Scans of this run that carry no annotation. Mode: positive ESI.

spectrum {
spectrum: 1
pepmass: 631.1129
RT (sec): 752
m/z:80.9518 intensity:11; m/z:99.0775 intensity:14; m/z:139.0609 intensity:12; m/z:177.0878 intensity:11; m/z:193.1273 intensity:13; m/z:249.1150 intensity:10
m/z:279.1844 intensity:10; m/z:298.1285 intensity:10; m/z:314.1330 intensity:10; m/z:337.2758 intensity:12; m/z:345.3215 intensity:10; m/z:410.2530 intensity:14
m/z:435.2515 intensity:13; m/z:456.2979 intensity:9; m/z:471.2721 intensity:10; m/z:514.5383 intensity:10; m/z:531.2930 intensity:11; m/z:557.7168 intensity:10
m/z:560.3441 intensity:9; m/z:560.4968 intensity:100; m/z:561.5031 intensity:77; m/z:562.5065 intensity:11; m/z:564.5082 intensity:10; m/z:564.8090 intensity:10
m/z:564.9933 intensity:11; m/z:585.5212 intensity:10; m/z:587.3853 intensity:9; m/z:629.4785 intensity:10
}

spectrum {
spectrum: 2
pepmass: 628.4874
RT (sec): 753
m/z:115.0884 intensity:6; m/z:156.0805 intensity:5; m/z:215.1736 intensity:10; m/z:253.2451 intensity:6; m/z:264.2990 intensity:7; m/z:266.9588 intensity:5
m/z:280.0818 intensity:6; m/z:301.2048 intensity:5; m/z:305.2999 intensity:5; m/z:314.2457 intensity:6; m/z:352.2902 intensity:5; m/z:359.0343 intensity:9
m/z:415.2000 intensity:5; m/z:463.8874 intensity:5; m/z:524.0417 intensity:6; m/z:557.7308 intensity:5; m/z:560.4969 intensity:100; m/z:560.5521 intensity:14
m/z:561.0924 intensity:6; m/z:561.5031 intensity:53; m/z:562.5103 intensity:9; m/z:563.9825 intensity:5; m/z:587.0432 intensity:6; m/z:596.9338 intensity:6
m/z:610.5610 intensity:5; m/z:610.6199 intensity:6; m/z:625.5291 intensity:7; m/z:626.3170 intensity:8
}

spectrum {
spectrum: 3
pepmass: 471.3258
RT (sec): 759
m/z:138.1296 intensity:12; m/z:159.0449 intensity:16; m/z:163.0710 intensity:10; m/z:225.1126 intensity:14; m/z:230.2566 intensity:10; m/z:242.1615 intensity:11
m/z:243.2298 intensity:9; m/z:263.0757 intensity:15; m/z:312.0579 intensity:9; m/z:325.1714 intensity:7; m/z:379.2478 intensity:7; m/z:390.3372 intensity:9
m/z:423.9872 intensity:11; m/z:425.3308 intensity:8; m/z:467.7575 intensity:8; m/z:469.3729 intensity:18; m/z:471.3270 intensity:100
}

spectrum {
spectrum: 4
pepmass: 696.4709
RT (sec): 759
m/z:87.0473 intensity:11; m/z:90.9737 intensity:10; m/z:111.1163 intensity:13; m/z:137.1827 intensity:10; m/z:158.9697 intensity:12; m/z:187.1140 intensity:11
m/z:209.0796 intensity:11; m/z:225.0708 intensity:12; m/z:226.9535 intensity:12; m/z:242.2821 intensity:19; m/z:253.0681 intensity:11; m/z:264.2668 intensity:13
m/z:265.1691 intensity:11; m/z:334.2426 intensity:11; m/z:334.4090 intensity:10; m/z:350.2301 intensity:11; m/z:406.2903 intensity:13; m/z:437.2113 intensity:11
m/z:538.4235 intensity:11; m/z:557.9564 intensity:10; m/z:560.4986 intensity:100; m/z:560.9082 intensity:13; m/z:561.5008 intensity:26; m/z:580.3918 intensity:10
m/z:692.5793 intensity:10; m/z:694.5110 intensity:12; m/z:694.5699 intensity:14; m/z:694.6389 intensity:15
}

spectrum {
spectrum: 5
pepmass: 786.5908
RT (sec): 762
m/z:66.0250 intensity:18; m/z:88.9641 intensity:15; m/z:101.0984 intensity:16; m/z:115.9606 intensity:16; m/z:149.1321 intensity:13; m/z:175.1404 intensity:22
m/z:184.0725 intensity:21; m/z:203.1252 intensity:17; m/z:214.1552 intensity:22; m/z:219.0761 intensity:16; m/z:251.0902 intensity:19; m/z:251.1721 intensity:16
m/z:297.1091 intensity:14; m/z:320.2269 intensity:16; m/z:326.2022 intensity:15; m/z:341.3600 intensity:16; m/z:346.2510 intensity:17; m/z:359.2430 intensity:16
m/z:419.1359 intensity:14; m/z:560.5580 intensity:16; m/z:560.6060 intensity:17; m/z:562.5153 intensity:16; m/z:617.4150 intensity:14; m/z:689.6553 intensity:15
m/z:729.5234 intensity:16; m/z:783.1570 intensity:15; m/z:783.5566 intensity:26; m/z:786.5869 intensity:100
}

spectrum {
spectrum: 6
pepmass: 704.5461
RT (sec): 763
m/z:184.0767 intensity:12; m/z:190.1228 intensity:14; m/z:245.1201 intensity:17; m/z:263.1268 intensity:13; m/z:276.1620 intensity:16; m/z:279.1956 intensity:13
m/z:286.1436 intensity:67; m/z:304.1543 intensity:45; m/z:305.1547 intensity:21; m/z:322.1635 intensity:100; m/z:323.1769 intensity:13; m/z:325.2034 intensity:13
m/z:350.1596 intensity:37; m/z:351.1701 intensity:14; m/z:416.2926 intensity:14; m/z:434.2918 intensity:49; m/z:435.2943 intensity:19; m/z:462.2827 intensity:38
m/z:463.2943 intensity:19; m/z:464.2864 intensity:11; m/z:480.2874 intensity:14; m/z:547.4308 intensity:14; m/z:575.4093 intensity:10; m/z:591.3951 intensity:10
m/z:592.4170 intensity:11; m/z:593.4269 intensity:12; m/z:645.5226 intensity:14; m/z:704.5375 intensity:73
}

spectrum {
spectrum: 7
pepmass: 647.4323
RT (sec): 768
m/z:59.9141 intensity:9; m/z:117.0825 intensity:7; m/z:132.1001 intensity:11; m/z:231.1204 intensity:10; m/z:242.2762 intensity:7; m/z:252.2679 intensity:13
m/z:264.2685 intensity:100; m/z:265.2722 intensity:12; m/z:266.2712 intensity:6; m/z:274.1821 intensity:8; m/z:282.2760 intensity:36; m/z:283.2885 intensity:8
m/z:352.2833 intensity:9; m/z:436.9500 intensity:7; m/z:447.2906 intensity:7; m/z:505.2521 intensity:11; m/z:550.4323 intensity:6; m/z:567.3971 intensity:11
m/z:601.3969 intensity:6; m/z:601.6162 intensity:6; m/z:613.5669 intensity:9; m/z:616.5939 intensity:9; m/z:632.3555 intensity:8; m/z:632.6230 intensity:7
m/z:644.5860 intensity:9; m/z:645.4965 intensity:9; m/z:645.5742 intensity:7; m/z:647.4388 intensity:26
}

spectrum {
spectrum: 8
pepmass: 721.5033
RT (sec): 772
m/z:81.0715 intensity:16; m/z:166.9108 intensity:19; m/z:179.1062 intensity:15; m/z:183.2239 intensity:17; m/z:184.0711 intensity:20; m/z:200.1230 intensity:15
m/z:215.1441 intensity:18; m/z:267.2652 intensity:14; m/z:273.1814 intensity:17; m/z:304.1958 intensity:16; m/z:313.2029 intensity:16; m/z:352.1701 intensity:13
m/z:363.3479 intensity:15; m/z:495.2630 intensity:22; m/z:535.6905 intensity:13; m/z:539.3937 intensity:13; m/z:551.3206 intensity:35; m/z:577.5139 intensity:23
m/z:603.5220 intensity:13; m/z:607.3828 intensity:25; m/z:608.3955 intensity:16; m/z:608.4839 intensity:17; m/z:664.4525 intensity:22; m/z:685.2627 intensity:15
m/z:685.4325 intensity:100; m/z:718.5475 intensity:19; m/z:719.5485 intensity:28; m/z:719.6084 intensity:14
}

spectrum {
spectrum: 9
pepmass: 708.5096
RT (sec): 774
m/z:134.0206 intensity:9; m/z:177.1247 intensity:8; m/z:246.1213 intensity:10; m/z:259.1534 intensity:8; m/z:281.1405 intensity:12; m/z:304.1476 intensity:17
m/z:322.1645 intensity:14; m/z:350.1580 intensity:15; m/z:434.2786 intensity:8; m/z:435.2799 intensity:7; m/z:439.2076 intensity:10; m/z:462.2822 intensity:12
m/z:495.2662 intensity:58; m/z:496.2735 intensity:18; m/z:533.7789 intensity:7; m/z:538.4644 intensity:8; m/z:551.3264 intensity:63; m/z:552.3336 intensity:25
m/z:597.9927 intensity:7; m/z:607.3869 intensity:100; m/z:608.3887 intensity:29; m/z:609.4015 intensity:10; m/z:663.4553 intensity:63; m/z:664.4540 intensity:34
m/z:665.4518 intensity:18; m/z:704.6593 intensity:8; m/z:705.5299 intensity:9; m/z:706.5484 intensity:9
}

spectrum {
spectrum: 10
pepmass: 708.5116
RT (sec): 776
m/z:115.1143 intensity:6; m/z:189.1046 intensity:6; m/z:196.7942 intensity:6; m/z:245.1194 intensity:6; m/z:304.1494 intensity:6; m/z:313.2992 intensity:6
m/z:350.1602 intensity:7; m/z:351.1676 intensity:6; m/z:370.0413 intensity:6; m/z:383.1528 intensity:7; m/z:439.2014 intensity:13; m/z:449.4543 intensity:6
m/z:477.2689 intensity:6; m/z:495.2666 intensity:46; m/z:496.2725 intensity:20; m/z:515.2025 intensity:6; m/z:551.3320 intensity:38; m/z:552.3337 intensity:26
m/z:553.3304 intensity:13; m/z:583.9806 intensity:6; m/z:607.3925 intensity:100; m/z:607.6765 intensity:6; m/z:608.3970 intensity:36; m/z:663.4546 intensity:43
m/z:663.5316 intensity:6; m/z:664.4583 intensity:38; m/z:665.4545 intensity:7; m/z:704.5227 intensity:9
}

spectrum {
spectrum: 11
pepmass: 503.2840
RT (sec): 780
m/z:139.0703 intensity:6; m/z:228.0928 intensity:9; m/z:253.1977 intensity:10; m/z:265.1010 intensity:8; m/z:343.8274 intensity:9; m/z:367.3343 intensity:9
m/z:370.6640 intensity:8; m/z:412.2766 intensity:6; m/z:432.3491 intensity:5; m/z:446.2562 intensity:9; m/z:454.3424 intensity:9; m/z:457.2764 intensity:14
m/z:458.2738 intensity:11; m/z:500.5260 intensity:6; m/z:501.2690 intensity:8; m/z:501.3647 intensity:19; m/z:503.2791 intensity:100
}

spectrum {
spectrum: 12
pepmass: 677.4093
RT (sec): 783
m/z:95.0861 intensity:1; m/z:97.0637 intensity:1; m/z:132.0650 intensity:1; m/z:202.1081 intensity:2; m/z:256.7975 intensity:1; m/z:326.7542 intensity:1
m/z:363.1694 intensity:1; m/z:383.1417 intensity:2; m/z:403.8604 intensity:1; m/z:439.2039 intensity:15; m/z:440.2675 intensity:1; m/z:485.3403 intensity:2
m/z:495.2660 intensity:62; m/z:495.3356 intensity:3; m/z:496.2693 intensity:16; m/z:512.6060 intensity:1; m/z:551.3286 intensity:100; m/z:552.3303 intensity:22
m/z:567.1455 intensity:1; m/z:607.3908 intensity:87; m/z:608.1657 intensity:1; m/z:608.3944 intensity:28; m/z:609.3949 intensity:3; m/z:618.5347 intensity:2
m/z:663.4520 intensity:58; m/z:664.4536 intensity:16; m/z:675.6520 intensity:2; m/z:677.4036 intensity:8
}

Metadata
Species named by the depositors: Homo sapiens
Acquired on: maXis
Preparation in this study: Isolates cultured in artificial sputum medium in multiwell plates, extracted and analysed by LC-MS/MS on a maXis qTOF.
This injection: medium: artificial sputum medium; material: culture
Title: CF Strains ASM Media
